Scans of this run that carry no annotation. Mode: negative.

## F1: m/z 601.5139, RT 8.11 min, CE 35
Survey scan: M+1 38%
Peak m/z	rel_int %
99.108	75
108.135	91
422.329	73
465.273	100
511.582	80
555.320	81

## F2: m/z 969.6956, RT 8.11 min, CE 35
Peak m/z	rel_int %
133.853	19
195.142	15
255.231	44
279.231	39
281.247	100
305.174	19
356.718	18
426.786	18
505.059	20
684.896	20

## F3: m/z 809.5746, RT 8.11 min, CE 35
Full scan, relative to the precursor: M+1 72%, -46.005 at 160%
Peak m/z	rel_int %
115.969	27
119.072	28
123.130	34
140.958	37
153.873	37
176.067	50
198.136	38
282.251	48
381.354	51
431.153	46
622.967	51
657.501	46
764.610	100

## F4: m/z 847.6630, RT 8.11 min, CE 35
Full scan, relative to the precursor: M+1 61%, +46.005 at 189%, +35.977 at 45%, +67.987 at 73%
Peak m/z	rel_int %
96.959	6
110.033	6
137.096	13
181.122	13
217.077	9
281.246	24
283.263	27
340.953	11
436.062	9
581.404	16
583.417	22
619.327	10
750.549	12
801.623	46
847.663	100

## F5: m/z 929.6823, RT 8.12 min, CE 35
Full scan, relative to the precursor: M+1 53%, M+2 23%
Peak m/z	rel_int %
122.880	60
128.991	49
131.026	44
143.189	52
240.078	76
260.716	75
278.283	76
281.247	100
322.003	70
491.357	69
763.871	69

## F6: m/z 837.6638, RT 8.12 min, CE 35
Peak m/z	rel_int %
113.880	6
124.989	7
143.997	8
153.850	9
154.942	7
197.819	10
222.948	10
224.804	9
225.111	13
253.216	16
255.232	20
281.246	17
290.312	12
392.707	11
700.560	16
701.560	61
773.590	11
791.614	34
837.665	100

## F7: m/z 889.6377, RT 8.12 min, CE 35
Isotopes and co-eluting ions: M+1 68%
Peak m/z	rel_int %
96.913	43
107.904	43
135.069	63
166.901	64
255.232	100
301.371	65
323.969	77
341.305	76
344.996	71
362.664	69
406.890	67
838.389	68
848.795	71

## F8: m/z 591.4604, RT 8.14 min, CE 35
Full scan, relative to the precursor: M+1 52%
Peak m/z	rel_int %
78.945	78
84.983	95
139.816	93
174.820	90
201.045	90
252.792	89
268.954	93
358.803	100
500.912	91

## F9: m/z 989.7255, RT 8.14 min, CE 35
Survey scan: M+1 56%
Peak m/z	rel_int %
112.985	5
163.871	4
179.220	5
253.122	6
279.231	13
281.247	100
291.195	10
293.211	54
295.226	16
309.205	16
344.825	7
569.477	6
610.702	6
943.687	11

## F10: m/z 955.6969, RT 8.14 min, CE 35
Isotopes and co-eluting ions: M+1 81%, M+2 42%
Peak m/z	rel_int %
98.917	6
108.052	8
111.121	9
119.015	8
123.852	9
147.872	9
152.099	10
179.986	11
227.931	12
389.167	13
411.113	13
499.156	12
562.681	15
580.958	14
585.463	13
777.538	44
819.581	25
909.646	100

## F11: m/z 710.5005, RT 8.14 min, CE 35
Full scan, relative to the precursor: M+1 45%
Peak m/z	rel_int %
85.007	11
85.048	11
100.934	63
115.921	43
156.807	9
158.976	100
175.967	12
200.901	12
224.052	9
274.867	11
393.383	12
417.418	10
544.706	11

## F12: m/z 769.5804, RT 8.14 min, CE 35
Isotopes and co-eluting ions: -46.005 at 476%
Peak m/z	rel_int %
103.974	10
108.922	11
111.081	34
118.030	11
118.926	10
138.117	13
201.005	19
255.231	40
265.019	15
383.378	17
388.686	19
484.587	20
485.345	22
683.836	18
705.496	26
723.577	100
759.561	17

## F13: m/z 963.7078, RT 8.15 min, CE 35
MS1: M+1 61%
Peak m/z	rel_int %
136.088	12
167.839	12
216.126	17
224.087	18
255.231	100
269.211	17
281.247	61
282.251	23
293.211	56
295.227	26
309.206	22
336.077	17
371.248	19
390.712	19
535.922	23
553.912	19
686.058	18
734.717	21

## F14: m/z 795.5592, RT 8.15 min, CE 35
Peak m/z	rel_int %
111.081	45
173.081	13
229.106	6
247.117	11
255.231	28
281.247	29
485.346	23
511.362	23
749.590	100

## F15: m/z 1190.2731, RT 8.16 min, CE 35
Peak m/z	rel_int %
109.071	43
170.138	74
183.009	73
209.835	71
309.142	74
335.245	80
416.500	100
640.963	93

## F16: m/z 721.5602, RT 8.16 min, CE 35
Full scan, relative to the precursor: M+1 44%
Peak m/z	rel_int %
99.009	31
111.082	99
125.987	23
145.902	26
173.082	30
255.234	100
370.020	28
388.267	27
393.463	30
427.202	25
485.351	83

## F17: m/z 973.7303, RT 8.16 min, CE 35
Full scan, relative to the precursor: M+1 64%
Peak m/z	rel_int %
144.151	13
204.920	13
219.868	13
230.278	15
257.203	13
277.215	18
281.247	100
293.211	54
295.227	21
299.042	16
453.072	14
471.810	14
504.505	16
777.544	14
794.561	19
795.560	37
798.393	15
905.563	30
909.640	23

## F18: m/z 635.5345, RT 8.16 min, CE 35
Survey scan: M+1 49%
Peak m/z	rel_int %
84.009	100
87.926	85
236.737	94
337.187	99

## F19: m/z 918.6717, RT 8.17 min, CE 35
Peak m/z	rel_int %
110.123	24
113.028	24
119.982	25
126.994	28
175.202	30
180.094	30
255.231	57
281.248	52
316.913	42
458.464	32
582.012	36
582.531	39
623.378	37
647.860	38
698.588	39
817.920	37
854.651	100

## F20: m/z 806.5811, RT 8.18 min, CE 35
Peak m/z	rel_int %
255.232	3
610.509	4
627.518	24
628.521	100
730.567	2
746.569	4
760.617	51

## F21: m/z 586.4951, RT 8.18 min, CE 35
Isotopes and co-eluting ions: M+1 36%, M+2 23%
Peak m/z	rel_int %
169.083	38
180.929	42
317.052	47
540.350	100
586.496	86

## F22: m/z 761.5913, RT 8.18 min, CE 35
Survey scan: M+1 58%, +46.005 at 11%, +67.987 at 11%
Peak m/z	rel_int %
151.112	2
255.231	3
609.508	3
627.518	100
699.559	3
701.536	9
717.568	63

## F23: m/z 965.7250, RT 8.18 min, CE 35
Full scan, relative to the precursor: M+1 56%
Peak m/z	rel_int %
100.139	7
103.034	7
109.088	8
112.985	8
235.782	11
244.769	12
249.275	11
253.216	19
255.231	100
267.194	12
269.249	12
279.232	13
281.247	55
283.245	12
293.210	55
295.226	48
297.242	26
309.205	15
319.903	13
799.254	14

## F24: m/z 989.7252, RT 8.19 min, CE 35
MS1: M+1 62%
Peak m/z	rel_int %
100.907	9
112.985	14
127.050	9
278.798	13
279.231	27
281.247	100
291.195	16
293.211	46
423.730	13
943.585	14
943.691	47
943.790	16

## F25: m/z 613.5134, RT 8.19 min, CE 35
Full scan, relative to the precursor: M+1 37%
Peak m/z	rel_int %
76.953	86
104.923	86
112.151	78
121.021	83
326.052	88
399.029	96
515.656	97
518.656	99
582.179	100

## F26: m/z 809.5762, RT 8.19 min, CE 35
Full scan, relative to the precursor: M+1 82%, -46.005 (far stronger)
Peak m/z	rel_int %
96.910	5
109.016	8
114.143	6
120.955	8
125.096	18
151.112	11
194.941	9
208.828	13
213.010	9
241.838	11
255.232	34
347.414	10
400.114	11
449.093	11
629.525	15
630.515	11
631.327	15
654.495	12
763.429	18
763.605	100

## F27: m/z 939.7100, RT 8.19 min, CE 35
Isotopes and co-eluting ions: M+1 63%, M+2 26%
Peak m/z	rel_int %
109.991	15
125.068	16
253.217	24
255.232	100
255.245	33
256.076	25
262.739	24
267.196	49
356.135	28
403.953	27
409.497	24
413.729	27
761.419	26
893.620	33

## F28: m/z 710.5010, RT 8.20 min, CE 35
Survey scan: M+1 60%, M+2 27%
Peak m/z	rel_int %
100.934	92
115.921	47
129.057	12
158.976	100
163.839	14
165.859	12
173.991	14
191.084	13
232.965	13
372.910	12
448.072	13
593.293	12
597.548	14
648.416	12

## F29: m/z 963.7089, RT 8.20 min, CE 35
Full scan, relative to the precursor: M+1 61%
Peak m/z	rel_int %
110.101	7
127.912	10
211.068	10
250.004	12
255.232	52
279.230	11
281.247	38
293.211	23
295.225	12
295.890	12
338.243	12
373.696	13
406.901	11
441.220	10
465.419	12
670.631	12
899.697	17
917.672	100

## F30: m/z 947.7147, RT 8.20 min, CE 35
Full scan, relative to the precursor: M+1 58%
Peak m/z	rel_int %
101.990	16
103.137	14
108.994	19
224.747	24
254.767	25
255.231	100
281.247	41
295.227	42
360.915	28
608.154	30
657.880	29
679.454	31
879.546	44

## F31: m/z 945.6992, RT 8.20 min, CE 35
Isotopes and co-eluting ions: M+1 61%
Peak m/z	rel_int %
98.961	19
112.985	22
115.904	21
125.081	23
157.128	26
176.830	28
253.215	55
254.216	35
255.232	86
256.235	46
281.247	100
289.179	35
303.316	39
431.920	35
881.674	78

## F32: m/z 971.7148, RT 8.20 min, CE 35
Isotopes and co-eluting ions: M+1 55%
Peak m/z	rel_int %
132.074	14
143.152	15
183.035	14
210.916	15
255.231	20
279.232	33
281.247	100
293.210	29
410.997	20
466.796	19
584.786	18
601.734	20
907.696	33
926.610	19
937.255	20

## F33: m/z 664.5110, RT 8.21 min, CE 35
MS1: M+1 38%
Peak m/z	rel_int %
81.981	31
96.940	29
98.108	26
101.062	26
112.985	100
365.414	34

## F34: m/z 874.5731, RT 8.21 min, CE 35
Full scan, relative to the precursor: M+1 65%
Peak m/z	rel_int %
112.985	100
118.049	18
192.144	21
195.911	24
354.838	29
358.277	27
400.406	27
419.874	28
421.120	27
539.245	27
629.099	27
758.935	32
806.586	53

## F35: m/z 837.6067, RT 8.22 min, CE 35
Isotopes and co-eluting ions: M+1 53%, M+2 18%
Peak m/z	rel_int %
150.070	12
167.933	14
193.818	17
239.913	16
248.050	17
255.232	33
281.247	22
282.248	16
318.941	16
376.909	19
627.974	16
666.413	17
700.559	26
701.558	98
791.612	100
810.128	18

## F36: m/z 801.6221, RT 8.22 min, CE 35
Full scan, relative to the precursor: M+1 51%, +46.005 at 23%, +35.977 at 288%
Peak m/z	rel_int %
109.101	8
114.139	9
118.966	8
149.907	12
168.043	14
199.152	13
240.916	15
255.231	26
281.246	33
295.162	12
334.911	15
424.966	14
563.686	16
611.093	13
637.494	14
653.201	15
705.303	15
743.604	100

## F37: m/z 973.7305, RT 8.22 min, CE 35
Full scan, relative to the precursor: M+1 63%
Peak m/z	rel_int %
103.925	11
233.283	18
250.918	21
281.247	100
293.210	37
295.227	24
382.896	20
396.474	20
513.503	24
725.713	21
761.215	22
777.554	35
795.560	85
909.646	33

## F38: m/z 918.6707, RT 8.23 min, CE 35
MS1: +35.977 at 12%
Peak m/z	rel_int %
93.066	15
95.052	16
135.976	26
253.216	37
281.248	100
384.255	32
535.956	42
544.747	35

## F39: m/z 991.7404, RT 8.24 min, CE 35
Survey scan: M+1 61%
Peak m/z	rel_int %
112.985	5
177.914	7
238.121	8
281.247	100
291.195	8
293.211	27
295.226	26
297.242	10
340.952	6
379.276	8
503.744	8

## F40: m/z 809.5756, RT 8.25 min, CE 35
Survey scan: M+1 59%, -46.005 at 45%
Peak m/z	rel_int %
97.065	4
123.081	3
125.096	61
187.096	17
243.122	6
255.231	31
261.133	10
281.247	36
499.362	27
525.377	23
763.605	100

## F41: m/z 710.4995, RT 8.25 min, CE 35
Peak m/z	rel_int %
84.028	70
97.005	69
100.934	100
130.940	70
131.125	74
165.011	78
171.023	78
435.036	81
473.318	93
482.960	82
575.135	81

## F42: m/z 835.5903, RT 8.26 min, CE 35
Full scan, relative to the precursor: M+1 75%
Peak m/z	rel_int %
112.903	3
125.096	17
128.999	3
134.111	3
145.030	3
151.112	15
161.882	4
169.122	6
187.097	4
194.092	4
210.198	4
213.112	8
246.962	4
255.231	19
281.247	43
525.377	21
551.392	8
699.558	89
742.434	5
773.586	7
775.592	8
789.448	5
789.616	100

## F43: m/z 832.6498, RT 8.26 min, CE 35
Peak m/z	rel_int %
125.096	9
168.042	2
255.232	13
256.235	2
281.247	83
282.250	3
283.263	30
309.278	6
508.339	3
764.610	6
772.582	100
786.444	6

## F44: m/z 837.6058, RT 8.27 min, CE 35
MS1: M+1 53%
Peak m/z	rel_int %
97.901	8
108.863	10
142.055	14
151.112	16
281.247	37
412.504	15
526.378	24
699.556	20
701.558	100
791.621	76

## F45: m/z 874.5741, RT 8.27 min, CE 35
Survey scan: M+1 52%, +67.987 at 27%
Peak m/z	rel_int %
112.985	100
135.910	20
253.938	30
256.918	27
289.902	28
411.460	28
806.580	46

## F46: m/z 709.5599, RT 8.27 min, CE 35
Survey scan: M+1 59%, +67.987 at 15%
Peak m/z	rel_int %
112.985	34
113.025	100
193.044	28
241.250	26
248.186	29
265.240	28
270.003	23
353.012	26
514.670	28
577.799	27

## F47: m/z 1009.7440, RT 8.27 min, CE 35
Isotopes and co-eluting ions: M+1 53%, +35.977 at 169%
Peak m/z	rel_int %
108.922	29
120.846	34
163.959	41
172.908	49
175.810	43
226.965	46
254.920	50
281.247	100
288.704	47
308.863	54
334.815	57
338.728	55
423.421	59
810.017	55
908.916	56

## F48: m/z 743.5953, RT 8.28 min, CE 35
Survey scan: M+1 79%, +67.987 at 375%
Peak m/z	rel_int %
85.003	15
135.929	23
136.055	26
136.094	27
220.178	31
226.993	27
254.273	27
302.086	31
697.382	100

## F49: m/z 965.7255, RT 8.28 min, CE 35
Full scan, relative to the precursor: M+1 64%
Peak m/z	rel_int %
107.970	4
112.985	6
113.063	4
120.148	4
154.080	5
158.190	5
198.856	5
251.847	5
253.216	6
255.232	100
281.247	19
291.196	14
293.211	44
295.226	44
297.242	26
302.176	6
306.223	7
330.152	6
419.329	7
493.511	7
531.977	7
553.208	8
754.773	7
889.121	6

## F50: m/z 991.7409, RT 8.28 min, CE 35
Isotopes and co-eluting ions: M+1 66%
Peak m/z	rel_int %
129.001	4
264.228	6
279.231	10
281.247	100
291.197	7
293.211	23
295.226	36
297.242	14
393.993	6
463.765	6
464.001	8
632.663	7
788.669	7

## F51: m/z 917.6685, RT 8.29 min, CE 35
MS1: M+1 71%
Peak m/z	rel_int %
98.053	12
100.043	15
117.850	16
120.909	20
145.905	27
227.228	21
253.215	23
254.011	20
255.231	31
256.234	33
281.247	100
479.310	27
568.546	31
854.649	41

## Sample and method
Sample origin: Homo sapiens
MS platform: Obitrap ID-X Tribrid
Method: HILIC, negative ESI, metabolomics
Time: 2-10 days (fresh, pre-placement)
Decomposition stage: Fresh
Clinical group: deceased body donor
Material: tibial bone
Project: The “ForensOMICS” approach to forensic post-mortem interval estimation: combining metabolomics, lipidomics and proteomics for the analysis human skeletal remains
